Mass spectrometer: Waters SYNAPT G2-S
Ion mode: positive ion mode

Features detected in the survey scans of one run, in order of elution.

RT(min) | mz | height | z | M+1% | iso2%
2.99 | 277.193 | 7.6e2 | - | - | -
2.99 | 810.584 | 7.0e2 | - | - | -
2.99 | 124.087 | 6.0e2 | - | - | -
3.05 | 550.386 | 8.7e2 | - | - | -
3.05 | 209.201 | 8.2e2 | - | - | -
3.05 | 195.185 | 7.2e2 | - | - | -
3.05 | 701.406 | 5.7e2 | - | - | -
3.05 | 647.407 | 5.3e2 | - | - | -
3.13 | 584.292 | 9.3e2 | - | - | -
3.13 | 552.400 | 7.7e2 | - | - | -
3.13 | 210.185 | 6.5e2 | - | - | -
3.13 | 484.250 | 6.4e2 | - | - | -
3.19 | 538.384 | 1.2e3 | - | - | -
3.19 | 387.286 | 8.9e2 | - | - | -
3.19 | 396.187 | 8.4e2 | - | - | -
3.19 | 505.348 | 7.4e2 | - | - | -
3.19 | 224.128 | 6.9e2 | - | - | -
3.19 | 347.183 | 6.6e2 | - | - | -
3.19 | 131.086 | 6.6e2 | - | - | -
3.19 | 631.112 | 5.0e2 | - | - | -
3.19 | 634.374 | 4.8e2 | - | - | -
3.27 | 504.342 | 1.4e3 | - | - | -
3.27 | 608.296 | 1.1e3 | - | - | -
3.27 | 508.337 | 1.1e3 | - | - | -
3.27 | 413.264 | 1.0e3 | - | - | -
3.27 | 175.045 | 9.7e2 | - | - | -
3.27 | 191.023 | 8.4e2 | - | - | -
3.27 | 253.194 | 7.7e2 | - | - | -
3.27 | 234.148 | 6.1e2 | - | - | -
3.27 | 399.250 | 5.1e2 | - | - | -
3.27 | 689.198 | 4.8e2 | - | - | -
3.27 | 521.274 | 4.7e2 | - | - | -
3.33 | 532.276 | 1.4e3 | - | - | -
3.33 | 524.271 | 1.2e3 | - | - | -
3.33 | 486.501 | 1.2e3 | - | - | -
3.33 | 297.046 | 1.1e3 | - | - | -
3.33 | 346.310 | 6.3e2 | - | - | -
3.33 | 343.991 | 6.3e2 | - | - | -
3.33 | 548.310 | 5.8e2 | - | - | -
3.33 | 174.091 | 4.9e2 | - | - | -
3.41 | 548.369 | 1.2e3 | - | - | -
3.41 | 157.101 | 1.1e3 | - | - | -
3.41 | 508.342 | 1.0e3 | - | - | -
3.41 | 143.085 | 9.9e2 | - | - | -
3.41 | 401.235 | 9.5e2 | - | - | -
3.41 | 195.116 | 9.4e2 | - | - | -
3.41 | 235.148 | 9.1e2 | - | - | -
3.41 | 475.219 | 8.9e2 | - | - | -
3.41 | 357.012 | 8.7e2 | - | - | -
3.41 | 192.138 | 7.5e2 | - | - | -
3.41 | 508.374 | 7.0e2 | - | - | -
3.41 | 664.456 | 6.9e2 | - | - | -
3.41 | 185.097 | 6.8e2 | - | - | -
3.41 | 664.411 | 5.6e2 | - | - | -
3.41 | 175.111 | 5.0e2 | - | - | -
3.41 | 102.092 | 4.2e2 | - | - | -
3.47 | 484.281 | 1.1e3 | - | - | -
3.47 | 496.307 | 1.0e3 | - | - | -
3.47 | 220.097 | 9.7e2 | - | - | -
3.47 | 129.069 | 9.1e2 | - | - | -
3.47 | 400.232 | 8.0e2 | - | - | -
3.47 | 178.134 | 6.8e2 | - | - | -
3.47 | 161.132 | 5.7e2 | - | - | -
3.47 | 548.276 | 5.3e2 | - | - | -
3.47 | 207.117 | 5.0e2 | - | - | -
3.47 | 201.164 | 4.9e2 | - | - | -
3.53 | 557.253 | 1.1e3 | - | - | -
3.53 | 314.232 | 8.5e2 | - | - | -
3.53 | 756.544 | 7.1e2 | - | - | -
3.53 | 112.112 | 6.8e2 | - | - | -
3.53 | 249.164 | 6.4e2 | - | - | -
3.53 | 503.107 | 6.1e2 | - | - | -
3.53 | 219.187 | 6.0e2 | - | - | -
3.53 | 351.099 | 5.8e2 | - | - | -
3.53 | 147.117 | 5.6e2 | - | - | -
3.53 | 105.034 | 4.3e2 | - | - | -
3.53 | 120.081 | 3.9e2 | - | - | -
3.61 | 227.182 | 1.2e3 | - | - | -
3.61 | 464.311 | 1.1e3 | - | - | -
3.61 | 371.063 | 9.3e2 | - | - | -
3.61 | 836.538 | 8.2e2 | - | - | -
3.61 | 173.132 | 7.5e2 | - | - | -
3.61 | 294.206 | 6.1e2 | - | - | -
3.61 | 466.261 | 5.6e2 | - | - | -
3.61 | 133.101 | 5.3e2 | - | - | -
3.61 | 635.403 | 3.7e2 | - | - | -
3.67 | 462.297 | 1.4e3 | - | - | -
3.67 | 518.261 | 9.2e2 | - | - | -
3.67 | 282.051 | 9.2e2 | - | - | -
3.67 | 574.352 | 7.2e2 | - | - | -
3.67 | 666.386 | 6.8e2 | - | - | -
3.67 | 494.253 | 4.8e2 | - | - | -
3.75 | 153.139 | 1.3e3 | - | - | -
3.75 | 613.183 | 1.3e3 | - | - | -
3.75 | 257.113 | 9.2e2 | - | - | -
3.75 | 727.225 | 8.1e2 | - | - | -
3.75 | 125.071 | 7.8e2 | - | - | -
3.75 | 623.500 | 7.5e2 | - | - | -
3.75 | 602.522 | 6.6e2 | - | - | -
3.75 | 812.538 | 6.6e2 | - | - | -
3.75 | 199.181 | 6.3e2 | - | - | -
3.75 | 306.306 | 5.2e2 | - | - | -
3.75 | 538.157 | 5.0e2 | - | - | -
3.81 | 309.257 | 1.1e3 | - | - | -
3.81 | 808.509 | 1.1e3 | - | - | -
3.81 | 288.217 | 9.8e2 | - | - | -
3.81 | 492.246 | 9.7e2 | - | - | -
3.81 | 133.064 | 9.5e2 | - | - | -
3.81 | 476.274 | 8.1e2 | - | - | -
3.81 | 281.190 | 7.7e2 | - | - | -
3.81 | 137.058 | 6.7e2 | - | - | -
3.81 | 206.117 | 6.6e2 | - | - | -
3.81 | 833.583 | 5.3e2 | - | - | -
3.81 | 460.277 | 4.0e2 | - | - | -
3.89 | 310.201 | 1.3e3 | - | - | -
3.89 | 195.118 | 1.1e3 | - | - | -
3.89 | 463.301 | 7.6e2 | - | - | -
3.89 | 707.118 | 6.4e2 | - | - | -
3.89 | 352.157 | 6.4e2 | - | - | -
3.89 | 710.202 | 5.6e2 | - | - | -
3.89 | 634.191 | 5.1e2 | - | - | -
3.95 | 305.014 | 1.4e3 | - | - | -
3.95 | 320.989 | 1.2e3 | - | - | -
3.95 | 601.515 | 1.0e3 | - | - | -
3.95 | 501.285 | 1.0e3 | - | - | -
3.95 | 782.555 | 7.9e2 | - | - | -
3.95 | 158.154 | 7.7e2 | - | - | -
3.95 | 804.330 | 7.0e2 | - | - | -
3.95 | 650.385 | 6.7e2 | - | - | -
4.01 | 112.895 | 7.5e2 | - | - | -
4.01 | 343.044 | 7.5e2 | - | - | -
4.01 | 600.500 | 6.4e2 | - | - | -
4.01 | 459.242 | 5.9e2 | - | - | -
4.01 | 668.137 | 5.0e2 | - | - | -
4.01 | 375.213 | 4.3e2 | - | - | -
4.09 | 780.139 | 1.4e3 | - | - | -
4.09 | 575.500 | 1.2e3 | - | - | -
4.09 | 708.127 | 1.2e3 | - | - | -
4.09 | 289.040 | 9.9e2 | - | - | -
4.09 | 726.098 | 7.8e2 | - | - | -
4.09 | 268.261 | 7.1e2 | - | - | -
4.09 | 327.201 | 6.1e2 | - | - | -
4.09 | 722.498 | 5.4e2 | - | - | -
4.15 | 116.107 | 9.9e2 | - | - | -
4.15 | 395.252 | 8.6e2 | - | - | -
4.15 | 266.999 | 8.2e2 | - | - | -
4.15 | 726.418 | 7.5e2 | - | - | -
4.15 | 221.084 | 7.5e2 | - | - | -
4.15 | 140.107 | 7.5e2 | - | - | -
4.15 | 804.242 | 6.8e2 | - | - | -
4.15 | 689.197 | 6.2e2 | - | - | -
4.15 | 708.134 | 6.2e2 | - | - | -
4.15 | 251.178 | 5.8e2 | - | - | -
4.15 | 149.060 | 5.1e2 | - | - | -
4.15 | 177.127 | 4.0e2 | - | - | -
4.15 | 343.296 | 4.0e2 | - | - | -
4.15 | 286.310 | 3.8e2 | - | - | -
4.23 | 159.117 | 1.4e3 | - | - | -
4.23 | 208.063 | 1.3e3 | - | - | -
4.23 | 650.166 | 1.2e3 | - | - | -
4.23 | 663.457 | 1.1e3 | - | - | -
4.23 | 295.205 | 9.8e2 | - | - | -
4.23 | 210.133 | 9.0e2 | - | - | -
4.23 | 724.096 | 8.9e2 | - | - | -
4.23 | 786.599 | 8.5e2 | - | - | -
4.23 | 229.157 | 8.5e2 | - | - | -
4.23 | 502.256 | 7.8e2 | - | - | -
4.23 | 518.228 | 7.3e2 | - | - | -
4.23 | 420.221 | 7.2e2 | - | - | -
4.23 | 464.306 | 7.0e2 | - | - | -
4.23 | 666.140 | 7.0e2 | - | - | -
4.23 | 693.173 | 6.5e2 | - | - | -
4.23 | 156.092 | 5.9e2 | - | - | -
4.23 | 368.188 | 5.7e2 | - | - | -
4.23 | 243.174 | 5.4e2 | - | - | -
4.23 | 242.285 | 5.1e2 | - | - | -
4.23 | 291.209 | 4.1e2 | - | - | -
4.29 | 237.163 | 1.4e3 | - | - | -
4.29 | 142.077 | 1.3e3 | - | - | -
4.29 | 185.132 | 1.3e3 | - | - | -
4.29 | 178.077 | 1.1e3 | - | - | -
4.29 | 295.241 | 1.1e3 | - | - | -
4.29 | 115.054 | 1.0e3 | - | - | -
4.29 | 239.178 | 1.0e3 | - | - | -
4.29 | 194.109 | 8.9e2 | - | - | -
4.29 | 354.173 | 8.4e2 | - | - | -
4.29 | 166.073 | 8.2e2 | - | - | -
4.29 | 484.246 | 7.7e2 | - | - | -
4.29 | 152.107 | 6.1e2 | - | - | -
4.29 | 327.076 | 5.6e2 | - | - | -
4.29 | 265.194 | 5.5e2 | - | - | -
4.29 | 760.588 | 5.3e2 | - | - | -
4.29 | 175.148 | 5.3e2 | - | - | -
4.29 | 709.130 | 4.7e2 | - | - | -
4.29 | 207.117 | 4.6e2 | - | - | -
4.29 | 185.096 | 4.3e2 | - | - | -
4.29 | 187.113 | 4.0e2 | - | - | -
4.29 | 325.212 | 3.9e2 | - | - | -
4.37 | 225.163 | 1.4e3 | - | - | -
4.37 | 169.101 | 1.3e3 | - | - | -
